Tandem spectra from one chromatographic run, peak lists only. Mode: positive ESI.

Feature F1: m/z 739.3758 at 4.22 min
peaks <- data.frame(mz = c(216.0977, 244.0911, 260.1603, 265.1513, 343.1628, 344.1533, 359.1659, 374.1992, 487.2291, 600.3032, 601.2972, 618.3241, 619.3270, 731.4103),
  intensity = c(19, 18, 20, 18, 16, 22, 16, 37, 15, 17, 25, 100, 37, 22))

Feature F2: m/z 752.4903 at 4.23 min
peaks <- data.frame(mz = c(110.0759, 183.1484, 211.1460, 227.1771, 229.1546, 280.1611, 298.1732, 299.1803, 316.1866, 324.2298, 524.3423, 526.3245, 527.3219, 752.4992),
  intensity = c(15, 21, 36, 14, 58, 11, 100, 11, 39, 18, 39, 65, 12, 16))

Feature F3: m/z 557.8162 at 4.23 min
peaks <- data.frame(mz = c(120.0797, 177.0551, 213.1247, 242.1484, 243.1721, 257.1138, 263.1379, 264.1454, 265.1385, 272.1616, 353.1786, 368.1516, 385.1809, 453.2315),
  intensity = c(20, 16, 15, 11, 12, 12, 100, 13, 13, 9, 12, 10, 9, 9))

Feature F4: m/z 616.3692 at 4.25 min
peaks <- data.frame(mz = c(183.1473, 197.1282, 211.1436, 214.1539, 233.1278, 242.1490, 261.1212, 263.1375, 264.1388, 309.1830, 355.2321, 406.2309, 503.2833, 504.2851),
  intensity = c(42, 20, 43, 46, 24, 51, 20, 100, 16, 17, 32, 18, 62, 20))

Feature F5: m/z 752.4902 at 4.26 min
peaks <- data.frame(mz = c(157.0965, 211.1447, 227.1729, 229.1545, 263.1327, 280.1625, 298.1752, 299.1762, 316.1849, 411.2560, 462.2627, 524.3403, 526.3293, 527.3269),
  intensity = c(14, 23, 25, 70, 16, 25, 100, 21, 55, 16, 15, 21, 56, 31))

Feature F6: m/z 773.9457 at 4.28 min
peaks <- data.frame(mz = c(462.2662, 463.2672, 480.2753, 481.2782, 482.2797, 498.2840, 499.2890, 516.2950, 517.2968),
  intensity = c(29, 6, 100, 27, 9, 21, 5, 24, 6))

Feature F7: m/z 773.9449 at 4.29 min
peaks <- data.frame(mz = c(462.2652, 463.2732, 480.2756, 481.2779, 482.2756, 498.2871, 516.2994, 517.3010),
  intensity = c(17, 6, 100, 29, 10, 15, 16, 7))

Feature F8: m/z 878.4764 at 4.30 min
peaks <- data.frame(mz = c(226.1161, 245.1325, 354.1732, 359.1654, 374.1989, 462.2643, 480.2743, 481.2803, 487.2294, 501.2367, 614.3265, 618.3203, 619.3240, 620.3347),
  intensity = c(23, 23, 24, 20, 18, 27, 34, 20, 15, 18, 20, 100, 48, 11))

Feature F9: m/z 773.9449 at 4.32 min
peaks <- data.frame(mz = c(462.2657, 463.2682, 480.2756, 481.2782, 482.2789, 498.2873, 499.2882, 516.2974),
  intensity = c(21, 6, 100, 28, 10, 18, 5, 8))

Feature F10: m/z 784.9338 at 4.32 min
peaks <- data.frame(mz = c(126.0218, 462.2650, 480.2764, 481.2814, 482.2755, 498.2885, 499.2917, 516.2972, 517.3050, 533.3263, 538.2813, 539.2857, 540.2845),
  intensity = c(4, 21, 100, 28, 8, 24, 6, 22, 6, 5, 25, 11, 4))

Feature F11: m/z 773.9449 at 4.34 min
peaks <- data.frame(mz = c(462.2655, 463.2694, 480.2760, 481.2791, 482.2762, 498.2865, 499.2892, 516.2969),
  intensity = c(20, 5, 100, 32, 8, 20, 8, 10))

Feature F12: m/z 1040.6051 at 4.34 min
peaks <- data.frame(mz = c(462.2614, 480.2771, 481.2770, 482.2778, 498.2885, 499.2911, 516.2986, 517.2986, 518.3074, 538.2765, 1031.5868, 1032.5947, 1033.5936, 1034.6226),
  intensity = c(11, 100, 24, 11, 39, 11, 44, 18, 10, 28, 75, 47, 24, 6))

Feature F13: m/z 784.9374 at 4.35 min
peaks <- data.frame(mz = c(462.2673, 463.2631, 480.2758, 481.2790, 482.2795, 498.2853, 499.2907, 516.2974, 517.2996, 533.3229, 538.2759, 539.2800),
  intensity = c(18, 6, 100, 30, 8, 26, 9, 20, 6, 7, 29, 11))

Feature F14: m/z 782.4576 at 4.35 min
peaks <- data.frame(mz = c(462.2687, 463.2678, 480.2755, 481.2801, 482.2803, 498.2883, 499.2896, 516.2983, 517.3038, 533.3196, 538.2739, 539.2837),
  intensity = c(17, 4, 100, 30, 10, 29, 10, 24, 8, 9, 21, 5))

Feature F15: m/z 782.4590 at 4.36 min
peaks <- data.frame(mz = c(462.2648, 463.2648, 480.2751, 481.2785, 482.2776, 498.2855, 499.2891, 516.2968, 517.2977, 533.3187, 538.2770, 539.2797),
  intensity = c(16, 5, 100, 29, 12, 26, 8, 24, 8, 6, 18, 7))

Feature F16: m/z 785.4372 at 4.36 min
peaks <- data.frame(mz = c(462.2658, 463.2711, 480.2757, 481.2783, 482.2809, 498.2871, 499.2940, 516.3009, 517.2957, 533.3239, 538.2800, 539.2795),
  intensity = c(22, 7, 100, 33, 11, 26, 9, 17, 6, 5, 33, 10))

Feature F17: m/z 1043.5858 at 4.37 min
peaks <- data.frame(mz = c(462.2614, 480.2737, 481.2805, 482.2745, 498.2861, 499.2910, 514.2830, 516.2977, 517.3069, 533.3243, 538.2811, 1031.5986, 1032.5972, 1033.5903),
  intensity = c(12, 100, 35, 11, 27, 14, 10, 59, 15, 12, 28, 89, 51, 27))

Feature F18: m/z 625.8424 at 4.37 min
peaks <- data.frame(mz = c(242.1428, 245.1323, 426.1993, 427.2030, 622.0246, 623.0276, 624.0300),
  intensity = c(5, 6, 11, 6, 37, 100, 20))

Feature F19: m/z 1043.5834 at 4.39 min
peaks <- data.frame(mz = c(462.2650, 480.2744, 481.2760, 498.2864, 499.2845, 514.2843, 516.2978, 517.3018, 533.3276, 538.2779, 539.2796, 1031.5874, 1032.5892, 1033.5841),
  intensity = c(10, 100, 25, 35, 10, 11, 34, 13, 16, 32, 9, 83, 51, 24))

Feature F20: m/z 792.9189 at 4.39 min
peaks <- data.frame(mz = c(337.2468, 462.2662, 463.2839, 478.2831, 480.2751, 481.2818, 482.2707, 498.2941, 499.2811, 516.3016, 517.2953, 533.3176, 538.2792, 539.2749),
  intensity = c(6, 24, 10, 5, 100, 24, 9, 28, 6, 14, 5, 12, 52, 13))

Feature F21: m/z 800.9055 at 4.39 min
peaks <- data.frame(mz = c(385.2057, 462.2646, 463.2661, 480.2755, 481.2767, 482.2708, 489.2748, 498.2909, 499.2927, 516.2986, 533.3347, 538.2817, 539.2902),
  intensity = c(5, 23, 5, 100, 18, 14, 13, 12, 7, 8, 6, 16, 6))

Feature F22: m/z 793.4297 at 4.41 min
peaks <- data.frame(mz = c(243.1714, 462.2628, 463.2663, 480.2750, 481.2807, 482.2896, 498.2841, 499.2867, 516.3059, 517.2957, 518.3083, 538.2802, 539.2826, 540.2936),
  intensity = c(8, 26, 11, 100, 29, 10, 27, 10, 22, 9, 10, 48, 35, 8))

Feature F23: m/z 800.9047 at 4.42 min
peaks <- data.frame(mz = c(126.0243, 295.1124, 337.2457, 462.2668, 463.2647, 480.2762, 481.2780, 482.2740, 489.2689, 498.2885, 499.2864, 516.3011, 538.2911, 540.2959),
  intensity = c(6, 6, 8, 13, 8, 100, 18, 11, 14, 17, 5, 9, 9, 5))

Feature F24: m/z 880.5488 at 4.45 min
peaks <- data.frame(mz = c(229.1546, 242.1476, 298.1736, 316.1837, 355.2323, 411.2587, 452.2799, 526.3184, 527.3245, 539.3266, 618.3252, 652.4013, 653.4048, 880.5531),
  intensity = c(17, 22, 25, 19, 19, 11, 16, 100, 24, 16, 16, 58, 16, 56))

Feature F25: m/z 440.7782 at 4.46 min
peaks <- data.frame(mz = c(86.1004, 120.0821, 145.0275, 177.0533, 178.0553, 183.1459, 185.0967, 211.1436, 217.1299, 229.1503, 242.1482, 265.1520, 298.1751, 316.1852),
  intensity = c(10, 7, 8, 100, 11, 9, 8, 17, 7, 33, 17, 13, 7, 7))

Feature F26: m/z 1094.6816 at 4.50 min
peaks <- data.frame(mz = c(456.2751, 480.2732, 496.2718, 526.3235, 527.3246, 569.3654, 570.3698, 639.4078, 779.5038, 848.5370, 866.5342, 867.5331, 868.5413, 1094.6858),
  intensity = c(12, 15, 8, 75, 36, 34, 7, 16, 7, 7, 32, 9, 7, 100))

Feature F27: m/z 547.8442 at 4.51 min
peaks <- data.frame(mz = c(86.0996, 185.0933, 185.1237, 211.1402, 229.1538, 230.1567, 284.1877, 298.1724, 315.2044, 316.1876, 317.1942, 343.2016, 411.2662, 456.2825),
  intensity = c(7, 12, 10, 9, 100, 12, 6, 28, 6, 16, 8, 13, 7, 10))

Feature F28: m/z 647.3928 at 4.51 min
peaks <- data.frame(mz = c(183.1525, 185.0898, 200.1016, 229.1527, 230.1580, 263.1412, 273.1416, 298.1827, 299.1790, 316.1919, 456.2886, 526.3260, 527.3274, 555.2397),
  intensity = c(5, 8, 9, 100, 16, 5, 13, 9, 6, 14, 5, 15, 7, 6))

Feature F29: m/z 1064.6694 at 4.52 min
peaks <- data.frame(mz = c(480.2725, 481.2906, 496.2727, 498.2851, 511.3598, 518.2527, 526.3199, 527.3246, 538.2839, 539.2827, 539.3552, 836.5280, 837.5432, 1064.6755),
  intensity = c(26, 12, 35, 15, 19, 14, 100, 21, 17, 11, 43, 36, 14, 95))

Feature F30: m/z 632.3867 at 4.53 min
peaks <- data.frame(mz = c(185.0894, 229.1541, 230.1559, 280.1705, 298.1733, 313.1859, 316.1841, 512.2795, 526.3206, 625.3618, 626.3779),
  intensity = c(4, 100, 12, 5, 15, 8, 12, 5, 13, 9, 6))

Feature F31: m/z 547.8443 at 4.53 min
peaks <- data.frame(mz = c(86.0982, 183.1475, 185.0869, 211.1426, 229.1517, 242.1488, 277.1508, 298.1763, 312.1894, 316.1853, 382.2096, 438.2671, 456.2863, 526.3242),
  intensity = c(19, 13, 14, 16, 100, 15, 21, 18, 12, 17, 12, 14, 33, 18))

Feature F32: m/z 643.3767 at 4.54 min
peaks <- data.frame(mz = c(172.1062, 185.0919, 200.1034, 229.1538, 230.1571, 296.1598, 298.1748, 313.1877, 316.1783, 317.1859, 384.2255, 526.3226, 554.2422, 625.3544),
  intensity = c(6, 7, 7, 100, 9, 12, 12, 9, 13, 7, 8, 14, 7, 7))

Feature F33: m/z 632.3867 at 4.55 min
peaks <- data.frame(mz = c(211.1369, 229.1556, 230.1579, 280.1675, 298.1800, 299.1711, 313.1897, 316.1808, 495.2657, 512.2728, 526.3204, 527.3256, 539.2725, 625.3577),
  intensity = c(13, 100, 15, 7, 16, 14, 9, 36, 9, 10, 19, 8, 8, 10))

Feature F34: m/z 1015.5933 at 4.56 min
peaks <- data.frame(mz = c(462.2655, 464.2812, 465.2899, 478.2506, 479.2629, 480.2772, 481.2798, 482.2929, 496.2724, 497.2727, 498.2798, 499.2860, 500.3009, 516.3000),
  intensity = c(21, 100, 26, 10, 9, 76, 19, 19, 55, 13, 23, 13, 13, 9))

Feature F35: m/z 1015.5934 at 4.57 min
peaks <- data.frame(mz = c(355.2643, 462.2650, 464.2801, 465.2811, 478.2616, 480.2771, 481.2817, 482.2854, 496.2675, 497.2726, 498.2868, 499.2956, 500.2914, 516.3038),
  intensity = c(10, 27, 89, 16, 12, 100, 36, 21, 54, 10, 26, 22, 10, 10))

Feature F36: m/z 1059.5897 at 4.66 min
peaks <- data.frame(mz = c(462.2666, 463.2773, 480.2738, 498.2854, 516.2964, 517.2963, 533.3314, 534.3298, 538.2824, 540.2923, 1031.6003, 1032.5996, 1053.5712, 1055.5667),
  intensity = c(29, 22, 31, 32, 100, 17, 42, 28, 21, 14, 37, 38, 38, 11))

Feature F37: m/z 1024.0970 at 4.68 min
peaks <- data.frame(mz = c(462.2665, 463.2645, 480.2685, 481.2729, 498.2885, 499.2843, 516.2947, 517.3010, 518.2997, 533.3281, 534.3282, 1015.6053, 1016.6054, 1017.5963),
  intensity = c(44, 12, 42, 18, 100, 22, 88, 34, 12, 10, 13, 44, 29, 23))

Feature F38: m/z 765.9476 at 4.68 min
peaks <- data.frame(mz = c(126.0242, 337.2505, 462.2653, 463.2700, 464.2751, 480.2760, 481.2740, 482.2809, 498.2845, 499.2880, 500.2856, 516.2972, 517.2981, 518.2982),
  intensity = c(9, 18, 100, 28, 16, 94, 17, 10, 81, 20, 9, 42, 9, 7))

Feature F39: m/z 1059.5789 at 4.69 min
peaks <- data.frame(mz = c(462.2638, 480.2699, 498.2812, 499.2895, 516.2969, 517.2969, 518.2985, 533.3245, 538.2862, 1031.5853, 1032.5918, 1033.5906, 1053.5756, 1054.5834),
  intensity = c(55, 56, 73, 29, 100, 32, 17, 71, 32, 85, 35, 19, 18, 16))

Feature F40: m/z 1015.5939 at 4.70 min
peaks <- data.frame(mz = c(337.2525, 462.2645, 463.2689, 464.2803, 480.2750, 481.2819, 482.2817, 498.2885, 499.2894, 500.2861, 516.2985, 517.3046),
  intensity = c(7, 100, 29, 11, 81, 27, 8, 68, 21, 5, 39, 12))

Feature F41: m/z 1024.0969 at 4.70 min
peaks <- data.frame(mz = c(376.1888, 462.2657, 480.2760, 481.2773, 498.2898, 499.2927, 500.2919, 516.2987, 517.3065, 518.2971, 1015.5909, 1016.5951, 1017.5732, 1017.6231),
  intensity = c(9, 51, 53, 15, 100, 22, 14, 79, 23, 9, 33, 16, 10, 11))

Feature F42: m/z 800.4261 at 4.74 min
peaks <- data.frame(mz = c(235.1096, 263.1009, 337.2532, 462.2635, 463.2717, 464.2706, 480.2774, 481.2767, 498.2870, 516.2953, 517.2977, 533.3250, 538.2821, 551.1985),
  intensity = c(11, 12, 14, 100, 22, 10, 50, 12, 46, 31, 10, 15, 18, 9))

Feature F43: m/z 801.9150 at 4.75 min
peaks <- data.frame(mz = c(235.1064, 263.0997, 337.2509, 364.1500, 462.2665, 463.2669, 480.2746, 481.2822, 498.2844, 499.2943, 516.2957, 517.2993, 533.3169, 538.2778),
  intensity = c(8, 13, 15, 13, 100, 17, 34, 13, 38, 12, 36, 12, 12, 17))

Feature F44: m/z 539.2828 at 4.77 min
peaks <- data.frame(mz = c(120.0833, 148.0036, 235.1084, 337.2515, 359.2328, 395.2566, 396.2585, 413.2656, 414.2658, 484.2496, 485.2461, 502.2587, 503.2604, 520.2669),
  intensity = c(6, 100, 8, 10, 9, 20, 7, 19, 7, 25, 9, 19, 6, 10))

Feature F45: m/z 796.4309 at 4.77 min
peaks <- data.frame(mz = c(462.2643, 463.2665, 464.2697, 480.2752, 481.2793, 498.2867, 499.2918, 500.2831, 516.2949, 517.3038, 520.2673, 533.3181, 538.2777, 539.2827),
  intensity = c(100, 34, 15, 60, 20, 49, 18, 12, 44, 19, 14, 23, 84, 36))

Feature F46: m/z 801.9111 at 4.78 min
peaks <- data.frame(mz = c(263.0970, 337.2469, 462.2646, 463.2671, 464.2785, 480.2778, 481.2789, 482.2896, 498.2901, 499.2916, 516.2994, 517.3017, 533.3233, 538.2772),
  intensity = c(14, 13, 100, 43, 12, 80, 25, 14, 59, 17, 71, 27, 43, 22))

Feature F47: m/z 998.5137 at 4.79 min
peaks <- data.frame(mz = c(337.2499, 462.2651, 463.2675, 464.2775, 465.2801, 480.2760, 481.2744, 482.2914, 496.2770, 498.2862, 499.2896, 516.3002, 517.3054, 995.0078),
  intensity = c(19, 100, 32, 19, 5, 88, 29, 5, 7, 39, 17, 20, 10, 5))

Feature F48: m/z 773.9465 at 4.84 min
peaks <- data.frame(mz = c(213.1637, 303.1669, 337.2519, 462.2647, 463.2705, 464.2652, 480.2767, 481.2782, 482.2783, 498.2864, 499.2917, 516.2999, 517.2993, 538.2858),
  intensity = c(8, 12, 15, 100, 43, 12, 90, 26, 10, 78, 27, 56, 14, 14))

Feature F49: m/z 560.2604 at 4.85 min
peaks <- data.frame(mz = c(148.0008, 175.1175, 177.1276, 196.0932, 208.0607, 225.1593, 227.1739, 258.1511, 462.2585, 478.1750, 480.2753, 524.2484, 554.2427, 560.2626),
  intensity = c(8, 6, 8, 6, 6, 6, 6, 7, 11, 6, 6, 6, 8, 100))

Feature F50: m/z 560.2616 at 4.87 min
peaks <- data.frame(mz = c(125.0968, 155.1050, 177.0589, 188.0642, 213.1618, 295.2023, 337.2425, 359.1363, 391.2732, 506.2411, 534.7526, 554.2384, 558.2398, 560.2618),
  intensity = c(7, 10, 7, 8, 8, 8, 16, 8, 7, 7, 7, 13, 8, 100))

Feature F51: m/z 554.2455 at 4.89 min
peaks <- data.frame(mz = c(130.0521, 148.0027, 184.0736, 337.2516, 377.2333, 395.2527, 413.2620, 484.2467, 502.2577, 503.2740, 519.2106, 536.2345, 538.2826, 554.2435),
  intensity = c(7, 47, 25, 13, 8, 23, 19, 18, 21, 10, 8, 11, 12, 100))

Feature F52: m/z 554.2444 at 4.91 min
peaks <- data.frame(mz = c(148.0038, 177.0493, 184.0719, 395.2578, 413.2660, 484.2527, 485.2499, 500.2085, 502.2556, 503.2635, 520.2701, 536.2462, 538.2882, 554.2476),
  intensity = c(38, 7, 25, 16, 9, 20, 8, 9, 20, 11, 16, 11, 8, 100))

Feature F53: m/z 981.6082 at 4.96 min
peaks <- data.frame(mz = c(412.2821, 413.2867, 430.2935, 431.2996, 448.3027, 449.3082, 462.2649, 463.2690, 466.3175, 467.3190, 480.2740, 498.2849, 499.2891, 516.3036),
  intensity = c(74, 12, 100, 29, 53, 15, 62, 23, 98, 29, 59, 41, 13, 14))

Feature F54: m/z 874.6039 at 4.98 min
peaks <- data.frame(mz = c(177.0544, 337.2484, 338.2538, 412.2822, 413.2841, 414.2910, 430.2952, 431.2957, 448.3009, 449.3068, 466.3143, 467.3142),
  intensity = c(4, 23, 7, 100, 31, 6, 69, 21, 21, 9, 30, 8))

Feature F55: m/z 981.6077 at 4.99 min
peaks <- data.frame(mz = c(412.2815, 413.2940, 430.2929, 431.2866, 448.3060, 449.3109, 462.2618, 466.3124, 480.2733, 481.2830, 488.2959, 498.2824, 499.2939, 516.2941),
  intensity = c(100, 23, 79, 33, 43, 16, 68, 78, 56, 20, 16, 47, 19, 25))

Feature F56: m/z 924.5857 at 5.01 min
peaks <- data.frame(mz = c(337.2512, 462.2649, 463.2672, 464.2653, 480.2809, 481.2769, 482.2744, 498.2836, 499.2872, 500.2902, 516.2986, 921.9331, 922.0110, 923.0145),
  intensity = c(8, 59, 17, 9, 34, 18, 7, 28, 8, 5, 14, 5, 100, 22))

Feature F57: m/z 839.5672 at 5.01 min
peaks <- data.frame(mz = c(84.0462, 86.0993, 104.0501, 133.1032, 177.0546, 185.0941, 211.1379, 215.1793, 303.0901, 431.2749, 432.2783, 433.2808, 462.2872, 624.3408),
  intensity = c(12, 8, 7, 8, 21, 12, 7, 9, 7, 100, 28, 7, 7, 7))

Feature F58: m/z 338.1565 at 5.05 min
peaks <- data.frame(mz = c(89.0401, 117.0346, 144.0798, 145.0291, 146.0325, 149.0607, 177.0549, 178.0543),
  intensity = c(9, 38, 15, 100, 12, 17, 57, 5))

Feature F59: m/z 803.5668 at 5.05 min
peaks <- data.frame(mz = c(84.0746, 129.1023, 136.0750, 138.0844, 159.0908, 223.1133, 227.1779, 341.2478, 342.2436, 355.2665, 359.2546, 360.2585, 373.2746, 375.2598),
  intensity = c(9, 14, 12, 11, 18, 9, 9, 100, 19, 13, 67, 15, 17, 9))

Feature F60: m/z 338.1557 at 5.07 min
peaks <- data.frame(mz = c(89.0399, 117.0356, 143.0870, 144.0804, 145.0295, 146.0357, 146.0629, 149.0607, 177.0536, 178.0582),
  intensity = c(7, 53, 6, 27, 100, 15, 4, 24, 75, 4))

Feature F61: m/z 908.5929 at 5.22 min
peaks <- data.frame(mz = c(120.0811, 129.0991, 136.0750, 159.0848, 462.2351, 462.2579, 464.2815, 465.2826, 466.2885, 480.2758, 482.2883, 483.2874, 484.2944, 500.2954),
  intensity = c(7, 8, 10, 10, 7, 9, 100, 22, 11, 10, 20, 8, 7, 10))

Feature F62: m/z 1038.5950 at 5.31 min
peaks <- data.frame(mz = c(464.2811, 465.2879, 482.3006, 500.2943, 501.2991, 504.2661, 520.2754, 522.2798, 523.2948, 524.2733, 524.3084, 544.2646, 545.2809, 1021.5417),
  intensity = c(29, 13, 13, 19, 12, 12, 10, 100, 30, 9, 10, 22, 11, 12))

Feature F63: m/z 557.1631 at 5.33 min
peaks <- data.frame(mz = c(109.1036, 145.0280, 169.0490, 175.1448, 177.0545, 178.0576, 184.0638, 185.1339, 190.0280, 342.1650, 475.3386, 476.3316, 519.2214, 520.2628),
  intensity = c(5, 22, 19, 4, 100, 11, 6, 7, 5, 4, 14, 6, 5, 5))

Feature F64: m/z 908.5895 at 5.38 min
peaks <- data.frame(mz = c(464.2810, 465.2832, 466.2808, 482.2908, 483.2950, 500.3017, 501.3062),
  intensity = c(100, 31, 10, 29, 8, 33, 11))

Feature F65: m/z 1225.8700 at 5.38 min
peaks <- data.frame(mz = c(355.2605, 373.2714, 374.2744, 391.2822, 799.5705, 800.5756, 817.5819, 818.5860, 819.5874),
  intensity = c(16, 59, 18, 8, 13, 6, 100, 50, 12))

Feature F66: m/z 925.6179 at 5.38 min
peaks <- data.frame(mz = c(462.2727, 463.2617, 464.2836, 465.2783, 480.2743, 482.2947, 483.2919, 500.3030, 501.3047, 502.3042, 517.3306, 522.2828, 922.0136, 923.0150),
  intensity = c(15, 10, 62, 25, 15, 47, 10, 83, 29, 10, 12, 46, 100, 37))

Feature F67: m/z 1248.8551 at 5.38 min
peaks <- data.frame(mz = c(373.2707, 426.3191, 427.3224, 428.3222, 431.2743, 432.2791, 817.5837, 818.5825, 819.5905, 835.6144, 836.6146, 839.5634, 840.5650, 841.5695),
  intensity = c(10, 41, 37, 15, 41, 11, 16, 38, 25, 16, 16, 100, 55, 17))

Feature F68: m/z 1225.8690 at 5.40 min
peaks <- data.frame(mz = c(355.2614, 373.2714, 374.2755, 391.2828, 799.5713, 800.5742, 817.5814, 818.5840, 819.5879),
  intensity = c(14, 52, 12, 8, 12, 6, 100, 52, 13))

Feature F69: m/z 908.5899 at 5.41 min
peaks <- data.frame(mz = c(464.2806, 465.2846, 466.2857, 482.2916, 483.2944, 500.3022, 501.3038),
  intensity = c(100, 26, 7, 32, 11, 38, 11))

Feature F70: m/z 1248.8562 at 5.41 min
peaks <- data.frame(mz = c(373.2732, 426.3198, 427.3222, 428.3249, 431.2740, 432.2791, 817.5829, 818.5870, 819.5884, 835.6125, 836.6161, 839.5637, 840.5657, 841.5684),
  intensity = c(10, 38, 32, 12, 38, 12, 12, 37, 30, 17, 14, 100, 51, 16))

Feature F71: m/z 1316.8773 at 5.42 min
peaks <- data.frame(mz = c(464.2823, 465.2876, 482.2953, 500.3029, 501.3067, 502.3168, 908.5925, 909.5977, 910.6014),
  intensity = c(13, 4, 12, 100, 27, 6, 42, 23, 9))

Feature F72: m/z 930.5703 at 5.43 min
peaks <- data.frame(mz = c(120.0808, 464.2820, 465.2853, 483.2856, 500.3080, 501.3082, 504.2717, 505.2660, 522.2844, 523.2874, 524.2792),
  intensity = c(4, 9, 6, 7, 5, 5, 22, 5, 100, 24, 8))

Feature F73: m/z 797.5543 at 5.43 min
peaks <- data.frame(mz = c(147.0490, 219.1411, 259.0851, 277.2231, 335.0967, 337.2515, 351.2549, 353.2436, 355.2610, 356.2616, 367.1237, 373.2756, 374.2757, 391.2382),
  intensity = c(10, 8, 8, 11, 10, 11, 10, 8, 100, 31, 17, 37, 9, 39))

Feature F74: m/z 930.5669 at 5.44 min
peaks <- data.frame(mz = c(355.2620, 397.2699, 464.2784, 500.3181, 501.2981, 504.2771, 505.2852, 522.2830, 523.2853, 524.2833),
  intensity = c(5, 9, 8, 6, 5, 17, 4, 100, 31, 11))

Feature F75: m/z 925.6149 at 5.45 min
peaks <- data.frame(mz = c(136.0752, 462.2630, 464.2825, 465.2831, 482.2949, 483.2909, 499.3012, 500.3042, 501.3060, 515.3330, 518.3215, 522.2810, 922.0075, 923.0162),
  intensity = c(8, 8, 36, 7, 17, 9, 7, 44, 12, 7, 7, 23, 100, 35))

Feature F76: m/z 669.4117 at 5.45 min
peaks <- data.frame(mz = c(149.0728, 192.0651, 223.1556, 337.2566, 373.2708, 408.2894, 504.3319, 521.3392, 522.3494, 539.3434, 540.3526, 541.3672, 622.0236, 651.4017),
  intensity = c(16, 10, 10, 15, 9, 9, 13, 49, 16, 100, 19, 24, 17, 15))

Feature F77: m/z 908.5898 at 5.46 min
peaks <- data.frame(mz = c(120.0821, 464.2825, 465.2837, 466.2854, 482.2906, 483.2950, 500.3044, 501.3116),
  intensity = c(8, 100, 26, 11, 34, 8, 24, 11))

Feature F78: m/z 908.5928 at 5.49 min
peaks <- data.frame(mz = c(86.0955, 120.0781, 136.0776, 159.0905, 219.1083, 244.0944, 326.1748, 464.2347, 464.2816, 465.2826, 466.2719, 482.2943, 483.2921, 500.3032),
  intensity = c(8, 9, 24, 9, 8, 10, 12, 16, 100, 28, 9, 33, 11, 39))

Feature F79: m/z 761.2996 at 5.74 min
peaks <- data.frame(mz = c(145.1051, 147.0457, 184.0725, 185.0754, 201.1610, 252.1489, 270.1071, 299.1386, 300.1387, 475.1708, 476.1776, 583.2549, 603.2557, 679.4119),
  intensity = c(6, 7, 41, 7, 5, 5, 5, 100, 17, 43, 11, 12, 7, 5))

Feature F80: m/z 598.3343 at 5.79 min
peaks <- data.frame(mz = c(162.0538, 163.0594, 166.0959, 177.0597, 180.1021, 184.0754, 188.0900, 190.0508, 208.0593, 209.0621, 227.1764, 290.1428, 337.2521, 406.1920),
  intensity = c(100, 8, 6, 7, 8, 6, 6, 38, 75, 16, 7, 6, 11, 6))

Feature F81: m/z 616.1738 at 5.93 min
peaks <- data.frame(mz = c(156.0715, 183.1004, 184.0807, 202.1635, 295.1378, 320.2535, 342.1888, 382.9652, 435.7874, 463.2676, 557.1618, 558.1564, 576.2547, 616.1752),
  intensity = c(5, 9, 5, 5, 5, 17, 6, 5, 6, 13, 35, 6, 6, 100))

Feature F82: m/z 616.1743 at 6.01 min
peaks <- data.frame(mz = c(162.0577, 181.0864, 184.0744, 190.0474, 208.0599, 209.0675, 230.0420, 311.2585, 355.2628, 356.2665, 391.2556, 557.1653, 558.1602, 616.1763),
  intensity = c(35, 7, 14, 32, 100, 15, 11, 9, 39, 8, 9, 39, 8, 51))

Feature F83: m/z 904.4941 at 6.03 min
peaks <- data.frame(mz = c(104.1079, 431.2128, 490.2866, 491.2901, 492.2963),
  intensity = c(11, 19, 100, 20, 6))

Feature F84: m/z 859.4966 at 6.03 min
peaks <- data.frame(mz = c(104.1067, 437.1903, 438.1943, 490.2865, 491.2944),
  intensity = c(7, 100, 23, 11, 4))

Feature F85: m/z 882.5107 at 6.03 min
peaks <- data.frame(mz = c(104.1058, 184.0728, 468.3073, 469.3111, 490.2853, 491.2864),
  intensity = c(13, 21, 100, 25, 8, 4))

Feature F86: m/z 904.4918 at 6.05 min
peaks <- data.frame(mz = c(104.1075, 431.2170, 432.2177, 437.1916, 490.2900, 491.2888, 492.2959),
  intensity = c(19, 21, 7, 5, 100, 21, 5))

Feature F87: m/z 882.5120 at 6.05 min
peaks <- data.frame(mz = c(104.1083, 119.0870, 184.0724, 437.1942, 438.1853, 468.3055, 469.3083, 490.2883),
  intensity = c(17, 6, 16, 5, 5, 100, 39, 9))

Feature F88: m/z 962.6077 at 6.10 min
peaks <- data.frame(mz = c(104.1078, 481.2326, 540.3047, 541.3098, 542.3148),
  intensity = c(11, 11, 100, 30, 6))

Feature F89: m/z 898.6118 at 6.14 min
peaks <- data.frame(mz = c(104.1081, 417.2369, 474.2600, 474.2954, 476.3101, 477.3155, 478.3151),
  intensity = c(7, 13, 5, 5, 100, 23, 5))

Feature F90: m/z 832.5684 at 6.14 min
peaks <- data.frame(mz = c(104.1105, 238.2501, 240.2537, 256.2644, 369.2741, 387.2884, 392.2564, 407.2359, 409.2462, 410.2652, 411.2681, 476.3142),
  intensity = c(4, 14, 4, 17, 7, 11, 11, 7, 6, 100, 20, 4))

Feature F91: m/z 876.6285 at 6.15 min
peaks <- data.frame(mz = c(104.1074, 311.2558, 434.2556, 435.2709, 452.2240, 452.2785, 452.3083, 453.2806, 453.3111, 454.2314, 454.3269, 455.3370, 474.2766, 476.3009),
  intensity = c(12, 20, 7, 6, 4, 37, 38, 13, 12, 4, 100, 22, 5, 5))

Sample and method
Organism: Mus musculus
Acquired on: maXis 4G
Sample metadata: material: stomach; treatment: glycocholic acid gavage; extract: methanol-water (7:3)
Title: Bile acids gavage experiment
